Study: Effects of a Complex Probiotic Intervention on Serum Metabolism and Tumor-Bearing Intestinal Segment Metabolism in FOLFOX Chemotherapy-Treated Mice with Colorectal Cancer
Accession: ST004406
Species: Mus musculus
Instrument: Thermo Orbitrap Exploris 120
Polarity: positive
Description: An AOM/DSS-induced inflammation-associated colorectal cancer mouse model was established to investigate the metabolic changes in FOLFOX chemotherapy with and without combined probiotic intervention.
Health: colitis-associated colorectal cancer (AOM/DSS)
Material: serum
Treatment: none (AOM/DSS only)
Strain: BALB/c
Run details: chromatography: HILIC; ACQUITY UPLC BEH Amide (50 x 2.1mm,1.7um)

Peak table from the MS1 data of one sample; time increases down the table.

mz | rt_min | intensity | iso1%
531.270 | 0.91 | 1.4e5 | -
393.225 | 0.91 | 9.9e4 | -
512.307 | 0.91 | 9.5e4 | -
473.266 | 0.91 | 8.5e4 | -
615.487 | 0.91 | 8.1e4 | -
510.291 | 0.91 | 7.9e4 | -
487.299 | 0.91 | 7.6e4 | -
357.279 | 0.92 | 2.2e5 | -
851.638 | 0.92 | 1.7e5 | 62
827.566 | 0.92 | 1.5e5 | -
850.569 | 0.92 | 1.3e5 | -
215.064 | 0.92 | 1.1e5 | -
479.005 | 0.92 | 9.7e4 | -
791.413 | 0.92 | 9.1e4 | -
803.632 | 0.92 | 8.8e4 | -
601.278 | 0.92 | 8.7e4 | -
145.076 | 0.93 | 1.2e6 | -
457.023 | 0.93 | 6.7e5 | 15
137.046 | 0.93 | 6.1e5 | -
441.049 | 0.93 | 4.2e5 | -
90.055 | 0.93 | 3.7e5 | -
300.253 | 0.93 | 3.4e5 | -
258.984 | 0.93 | 2.3e5 | -
274.958 | 0.93 | 2.0e5 | -
472.997 | 0.93 | 1.6e5 | -
644.495 | 0.93 | 7.8e4 | -
351.145 | 0.93 | 6.9e4 | -
222.058 | 0.94 | 7.8e5 | -
347.150 | 0.94 | 1.2e5 | -
243.010 | 0.94 | 1.1e5 | -
204.048 | 0.94 | 1.1e5 | -
923.504 | 0.94 | 9.2e4 | -
282.191 | 0.94 | 8.8e4 | -
180.102 | 0.94 | 8.7e4 | -
156.138 | 0.94 | 7.9e4 | -
185.071 | 0.94 | 7.9e4 | -
430.377 | 0.94 | 6.5e4 | -
160.060 | 0.95 | 6.1e5 | -
139.042 | 0.95 | 3.2e5 | -
491.277 | 0.95 | 2.2e5 | -
547.244 | 0.95 | 9.4e4 | -
856.583 | 0.95 | 8.4e4 | -
120.065 | 0.96 | 1.2e6 | -
88.022 | 0.96 | 1.5e5 | -
596.416 | 0.96 | 1.0e5 | -
905.592 | 0.96 | 8.6e4 | -
195.123 | 0.96 | 8.5e4 | -
246.134 | 0.96 | 8.2e4 | -
104.992 | 0.96 | 7.4e4 | -
70.029 | 0.96 | 7.4e4 | -
321.059 | 0.97 | 7.4e5 | 12
283.104 | 0.97 | 7.1e5 | 16
305.085 | 0.97 | 4.5e5 | -
118.069 | 0.97 | 8.2e4 | -
636.314 | 0.97 | 8.0e4 | -
830.684 | 0.97 | 7.0e4 | -
467.277 | 0.97 | 6.3e4 | -
117.102 | 0.97 | 5.1e4 | -
151.061 | 0.98 | 1.0e6 | -
186.076 | 0.98 | 4.5e5 | -
310.222 | 0.98 | 1.6e5 | -
144.065 | 0.98 | 1.1e5 | -
106.032 | 0.98 | 9.4e4 | -
226.068 | 0.98 | 9.2e4 | -
124.024 | 0.98 | 7.9e4 | -
89.079 | 0.98 | 7.0e4 | -
113.107 | 0.98 | 6.6e4 | -
114.091 | 1.00 | 6.1e5 | -
138.055 | 1.00 | 4.9e5 | -
181.028 | 1.00 | 4.0e5 | -
158.012 | 1.00 | 2.3e5 | -
98.975 | 1.00 | 1.4e5 | -
650.439 | 1.00 | 8.0e4 | -
121.069 | 1.00 | 7.5e4 | -
763.539 | 1.00 | 7.4e4 | -
477.310 | 1.00 | 7.1e4 | -
230.092 | 1.00 | 6.6e4 | -
140.002 | 1.01 | 6.6e5 | -
829.679 | 1.01 | 1.7e5 | -
541.450 | 1.01 | 6.3e4 | -
98.060 | 1.01 | 5.9e4 | -
139.915 | 1.02 | 1.6e5 | -
453.343 | 1.02 | 1.1e5 | -
183.061 | 1.02 | 8.4e4 | -
179.118 | 1.02 | 7.8e4 | -
884.569 | 1.02 | 6.9e4 | -
603.535 | 1.02 | 6.8e4 | -
97.040 | 1.03 | 2.1e5 | -
517.204 | 1.03 | 1.9e5 | -
159.063 | 1.03 | 6.9e4 | -
286.238 | 1.03 | 6.6e4 | -
176.070 | 1.04 | 2.2e6 | 11
184.064 | 1.04 | 2.0e6 | 4
199.001 | 1.04 | 7.4e5 | -
222.020 | 1.04 | 4.2e5 | -
165.051 | 1.04 | 3.0e5 | -
158.972 | 1.04 | 2.9e5 | -
257.090 | 1.04 | 2.7e5 | -
100.076 | 1.04 | 2.4e5 | -
375.130 | 1.04 | 2.4e5 | -
273.064 | 1.04 | 2.3e5 | -
206.081 | 1.04 | 2.1e5 | -
142.035 | 1.04 | 1.3e5 | -
107.967 | 1.04 | 1.3e5 | -
217.097 | 1.04 | 1.1e5 | -
234.100 | 1.04 | 1.1e5 | -
131.081 | 1.04 | 1.0e5 | -
202.974 | 1.04 | 7.9e4 | -
212.164 | 1.04 | 7.8e4 | -
236.105 | 1.04 | 7.1e4 | -
159.970 | 1.04 | 6.6e4 | -
227.162 | 1.04 | 6.6e4 | -
146.081 | 1.04 | 6.4e4 | -
882.555 | 1.04 | 6.2e4 | -
230.175 | 1.04 | 5.8e4 | -
206.046 | 1.05 | 2.6e5 | -
157.975 | 1.05 | 1.7e5 | -
757.592 | 1.05 | 1.6e5 | -
176.983 | 1.05 | 1.2e5 | -
469.207 | 1.05 | 8.6e4 | -
123.941 | 1.05 | 8.2e4 | -
126.066 | 1.05 | 7.5e4 | -
125.107 | 1.05 | 6.3e4 | -
777.615 | 1.05 | 5.8e4 | -
352.321 | 1.05 | 5.5e4 | -
139.050 | 1.06 | 2.5e6 | 7
199.999 | 1.06 | 4.8e5 | -
277.068 | 1.06 | 1.4e5 | -
127.098 | 1.07 | 2.6e5 | -
252.003 | 1.07 | 1.8e5 | -
293.029 | 1.07 | 1.2e5 | -
233.051 | 1.07 | 1.2e5 | -
391.284 | 1.07 | 7.1e4 | -
128.143 | 1.07 | 5.1e4 | -
512.467 | 1.08 | 3.1e5 | 35
174.185 | 1.08 | 2.1e5 | -
227.075 | 1.08 | 1.3e5 | -
123.092 | 1.08 | 6.7e4 | -
249.028 | 1.10 | 4.1e5 | -
175.955 | 1.10 | 1.0e5 | -
482.324 | 1.10 | 1.0e5 | -
280.162 | 1.10 | 7.3e4 | -
243.049 | 1.10 | 6.5e4 | -
253.141 | 1.10 | 6.1e4 | -
375.036 | 1.11 | 1.9e5 | -
506.324 | 1.11 | 7.8e4 | -
324.059 | 1.12 | 1.3e6 | -
136.062 | 1.12 | 4.7e5 | -
243.097 | 1.12 | 2.5e5 | -
204.086 | 1.12 | 2.0e5 | -
409.199 | 1.12 | 1.9e5 | -
416.301 | 1.12 | 1.9e5 | -
270.112 | 1.12 | 1.7e5 | -
331.205 | 1.12 | 1.5e5 | -
829.620 | 1.12 | 1.3e5 | -
393.225 | 1.12 | 1.2e5 | -
187.082 | 1.12 | 1.0e5 | -
266.010 | 1.12 | 1.0e5 | -
300.034 | 1.12 | 9.9e4 | -
219.047 | 1.12 | 9.3e4 | -
276.196 | 1.12 | 9.0e4 | -
831.635 | 1.12 | 8.5e4 | -
452.286 | 1.12 | 8.4e4 | -
300.144 | 1.12 | 6.5e4 | -
129.066 | 1.13 | 2.2e6 | 5
111.055 | 1.13 | 2.1e6 | 6
308.085 | 1.13 | 6.1e5 | -
162.066 | 1.13 | 4.1e5 | -
554.324 | 1.13 | 3.1e5 | 31
340.991 | 1.13 | 2.4e5 | -
510.355 | 1.13 | 2.2e5 | -
325.017 | 1.13 | 2.0e5 | -
165.066 | 1.13 | 1.9e5 | -
335.221 | 1.13 | 1.9e5 | -
231.088 | 1.13 | 1.8e5 | -
339.134 | 1.13 | 1.7e5 | -
337.142 | 1.13 | 1.7e5 | -
89.035 | 1.13 | 1.4e5 | -
530.324 | 1.13 | 1.4e5 | -
397.160 | 1.13 | 1.3e5 | -
496.339 | 1.13 | 9.7e4 | -
743.573 | 1.13 | 9.5e4 | -
261.152 | 1.13 | 8.8e4 | -
185.071 | 1.13 | 7.0e4 | -
226.180 | 1.13 | 6.3e4 | -
159.076 | 1.14 | 1.8e6 | 7
363.216 | 1.14 | 7.8e5 | 26
112.050 | 1.14 | 6.6e5 | -
267.059 | 1.14 | 5.8e5 | -
498.325 | 1.14 | 2.5e5 | -
80.948 | 1.14 | 1.9e5 | -
114.893 | 1.14 | 1.6e5 | -
371.363 | 1.14 | 1.5e5 | -
510.452 | 1.14 | 1.2e5 | -
98.919 | 1.14 | 1.1e5 | -
346.131 | 1.14 | 8.6e4 | -
190.097 | 1.14 | 7.5e4 | -
257.113 | 1.15 | 1.6e6 | 11
79.230 | 1.15 | 5.6e5 | -
220.108 | 1.15 | 3.6e5 | -
96.922 | 1.15 | 3.4e5 | -
317.211 | 1.15 | 9.5e4 | -
245.077 | 1.16 | 2.0e6 | 10
731.999 | 1.16 | 1.2e6 | -
79.008 | 1.16 | 6.9e5 | -
737.990 | 1.16 | 6.4e5 | -
730.002 | 1.16 | 6.2e5 | -
79.452 | 1.16 | 6.2e5 | -
203.081 | 1.16 | 4.8e5 | -
739.987 | 1.16 | 3.1e5 | -
737.104 | 1.16 | 2.7e5 | -
357.279 | 1.16 | 2.6e5 | -
290.002 | 1.16 | 2.6e5 | -
91.966 | 1.16 | 2.3e5 | -
150.076 | 1.16 | 2.2e5 | -
362.974 | 1.16 | 2.1e5 | -
262.103 | 1.16 | 1.9e5 | -
410.326 | 1.16 | 1.9e5 | -
305.976 | 1.16 | 1.8e5 | -
728.005 | 1.16 | 1.7e5 | -
288.005 | 1.16 | 1.6e5 | -
346.999 | 1.16 | 1.5e5 | -
364.084 | 1.16 | 1.5e5 | -
210.133 | 1.16 | 1.2e5 | -
207.071 | 1.16 | 1.1e5 | -
343.263 | 1.16 | 1.0e5 | -
827.704 | 1.16 | 1.0e5 | -
454.293 | 1.16 | 8.5e4 | -
173.067 | 1.16 | 7.9e4 | -
716.024 | 1.17 | 4.3e5 | -
366.081 | 1.17 | 2.6e5 | -
714.029 | 1.17 | 2.4e5 | -
156.984 | 1.17 | 2.0e5 | -
169.061 | 1.17 | 1.7e5 | -
197.973 | 1.17 | 1.6e5 | -
315.107 | 1.17 | 1.4e5 | -
883.541 | 1.17 | 1.3e5 | -
259.092 | 1.17 | 1.3e5 | -
313.078 | 1.17 | 1.2e5 | -
282.279 | 1.17 | 1.2e5 | -
733.996 | 1.18 | 1.4e6 | -
735.993 | 1.18 | 1.1e6 | -
739.101 | 1.18 | 4.7e5 | -
743.095 | 1.18 | 4.5e5 | -
360.976 | 1.18 | 4.1e5 | -
291.999 | 1.18 | 1.6e5 | -
724.012 | 1.18 | 1.4e5 | -
199.970 | 1.18 | 1.4e5 | -
741.098 | 1.20 | 5.4e5 | -
718.021 | 1.20 | 5.1e5 | -
720.018 | 1.20 | 4.2e5 | -
356.982 | 1.20 | 3.1e5 | -
745.092 | 1.20 | 2.5e5 | -
658.510 | 1.20 | 2.3e5 | -
368.078 | 1.20 | 2.2e5 | -
88.064 | 1.20 | 2.0e5 | -
563.523 | 1.20 | 2.0e5 | -
181.999 | 1.20 | 1.9e5 | -
564.521 | 1.20 | 1.5e5 | -
438.379 | 1.20 | 1.3e5 | -
747.090 | 1.20 | 1.1e5 | -
179.064 | 1.20 | 1.0e5 | -
389.056 | 1.21 | 9.5e5 | -
358.979 | 1.21 | 4.7e5 | -
711.134 | 1.21 | 2.3e5 | -
715.128 | 1.21 | 2.1e5 | -
364.551 | 1.21 | 2.0e5 | -
141.067 | 1.21 | 1.7e5 | -
269.074 | 1.21 | 1.6e5 | -
884.537 | 1.21 | 1.4e5 | -
284.047 | 1.21 | 1.3e5 | -
503.050 | 1.22 | 9.1e5 | -
445.054 | 1.22 | 6.4e5 | -
549.064 | 1.22 | 3.1e5 | -
874.574 | 1.22 | 3.0e5 | -
97.028 | 1.22 | 2.7e5 | -
194.070 | 1.22 | 2.2e5 | -
341.008 | 1.22 | 2.2e5 | -
74.098 | 1.22 | 2.1e5 | -
399.162 | 1.22 | 1.9e5 | -
105.090 | 1.22 | 1.9e5 | -
980.744 | 1.22 | 1.9e5 | -
183.996 | 1.22 | 1.8e5 | -
554.557 | 1.22 | 1.7e5 | -
180.037 | 1.22 | 1.5e5 | -
654.072 | 1.22 | 1.5e5 | -
725.528 | 1.22 | 1.5e5 | -
343.041 | 1.22 | 1.5e5 | -
178.040 | 1.22 | 1.5e5 | -
672.526 | 1.22 | 1.4e5 | -
561.526 | 1.22 | 1.3e5 | -
71.037 | 1.22 | 1.2e5 | -
841.715 | 1.22 | 1.2e5 | -
249.070 | 1.22 | 1.2e5 | -
723.531 | 1.22 | 1.1e5 | -
452.394 | 1.22 | 9.9e4 | -
80.118 | 1.22 | 9.5e4 | -
115.050 | 1.23 | 2.6e6 | 4
181.037 | 1.23 | 2.5e6 | -
553.058 | 1.23 | 2.4e6 | -
874.073 | 1.23 | 2.1e6 | 86
554.057 | 1.23 | 1.9e6 | -
497.059 | 1.23 | 1.8e6 | -
289.041 | 1.23 | 1.3e6 | -
871.077 | 1.23 | 1.2e6 | -
660.063 | 1.23 | 1.1e6 | -
450.047 | 1.23 | 1.1e6 | -
817.076 | 1.23 | 1.0e6 | -
78.786 | 1.23 | 8.0e5 | -
339.047 | 1.23 | 7.7e5 | -
556.053 | 1.23 | 7.6e5 | 36
495.062 | 1.23 | 6.3e5 | -
656.069 | 1.23 | 5.8e5 | -
1112.588 | 1.23 | 5.8e5 | -
447.051 | 1.23 | 5.3e5 | -
603.065 | 1.23 | 5.2e5 | -
418.553 | 1.23 | 5.1e5 | -
229.082 | 1.23 | 5.0e5 | -
211.071 | 1.23 | 4.8e5 | -
978.083 | 1.23 | 4.7e5 | -
419.552 | 1.23 | 4.5e5 | -
343.005 | 1.23 | 4.2e5 | -
234.040 | 1.23 | 3.5e5 | -
1031.085 | 1.23 | 3.5e5 | -
872.575 | 1.23 | 3.4e5 | -
873.574 | 1.23 | 3.4e5 | -
977.085 | 1.23 | 3.2e5 | -
715.146 | 1.23 | 2.4e5 | -
827.060 | 1.23 | 2.3e5 | -
820.070 | 1.23 | 2.2e5 | -
1118.579 | 1.23 | 2.2e5 | -
365.550 | 1.23 | 2.1e5 | -
716.558 | 1.23 | 2.0e5 | -
473.553 | 1.23 | 2.0e5 | -
877.564 | 1.23 | 2.0e5 | 52
1069.748 | 1.23 | 1.4e5 | -
98.096 | 1.23 | 1.4e5 | -
124.040 | 1.23 | 1.1e5 | -
499.056 | 1.24 | 2.5e6 | 7
552.060 | 1.24 | 2.5e6 | -
721.054 | 1.24 | 2.2e6 | 6
393.050 | 1.24 | 2.2e6 | -
391.053 | 1.24 | 2.2e6 | -
873.074 | 1.24 | 1.9e6 | -
872.076 | 1.24 | 1.9e6 | -
79.230 | 1.24 | 1.9e6 | -
551.061 | 1.24 | 1.6e6 | -
79.008 | 1.24 | 1.6e6 | -
79.452 | 1.24 | 1.5e6 | -
1188.099 | 1.24 | 1.5e6 | -
344.041 | 1.24 | 1.3e6 | -
555.055 | 1.24 | 1.2e6 | -
550.062 | 1.24 | 1.1e6 | -
395.047 | 1.24 | 1.1e6 | -
79.674 | 1.24 | 8.4e5 | -
232.043 | 1.24 | 8.3e5 | -
1113.587 | 1.24 | 8.1e5 | 72
980.080 | 1.24 | 7.7e5 | 88
609.056 | 1.24 | 6.6e5 | 23
1186.102 | 1.24 | 5.2e5 | -
815.078 | 1.24 | 5.1e5 | -
825.064 | 1.24 | 4.8e5 | -
337.050 | 1.24 | 4.2e5 | -
664.057 | 1.24 | 4.1e5 | -
604.064 | 1.24 | 4.0e5 | -
420.550 | 1.24 | 3.7e5 | -
452.045 | 1.24 | 2.9e5 | -
869.080 | 1.24 | 2.9e5 | -
312.547 | 1.24 | 2.9e5 | -
553.559 | 1.24 | 2.7e5 | -
183.034 | 1.24 | 2.6e5 | -
868.082 | 1.24 | 2.3e5 | -
311.548 | 1.24 | 2.3e5 | -
443.057 | 1.24 | 2.1e5 | -
310.549 | 1.24 | 2.1e5 | -
714.981 | 1.24 | 2.1e5 | -
346.038 | 1.24 | 1.9e5 | -
548.066 | 1.24 | 1.9e5 | -
286.044 | 1.24 | 1.7e5 | -
601.070 | 1.24 | 1.6e5 | -
722.533 | 1.24 | 1.5e5 | -
1194.585 | 1.24 | 1.4e5 | -
870.577 | 1.24 | 1.2e5 | -
394.048 | 1.24 | 1.2e5 | -
710.568 | 1.24 | 1.1e5 | -
821.070 | 1.25 | 1.5e6 | 9
442.059 | 1.25 | 1.4e6 | -
115.063 | 1.25 | 1.2e6 | -
605.062 | 1.25 | 1.1e6 | 56
658.066 | 1.25 | 1.0e6 | -
662.060 | 1.25 | 8.5e5 | -
230.046 | 1.25 | 5.6e5 | -
979.081 | 1.25 | 5.4e5 | -
341.044 | 1.25 | 4.8e5 | -
1036.078 | 1.25 | 2.9e5 | -
714.566 | 1.25 | 2.9e5 | -
1110.591 | 1.25 | 2.8e5 | -
712.568 | 1.25 | 2.6e5 | -
291.038 | 1.25 | 2.3e5 | -
711.569 | 1.25 | 2.1e5 | -
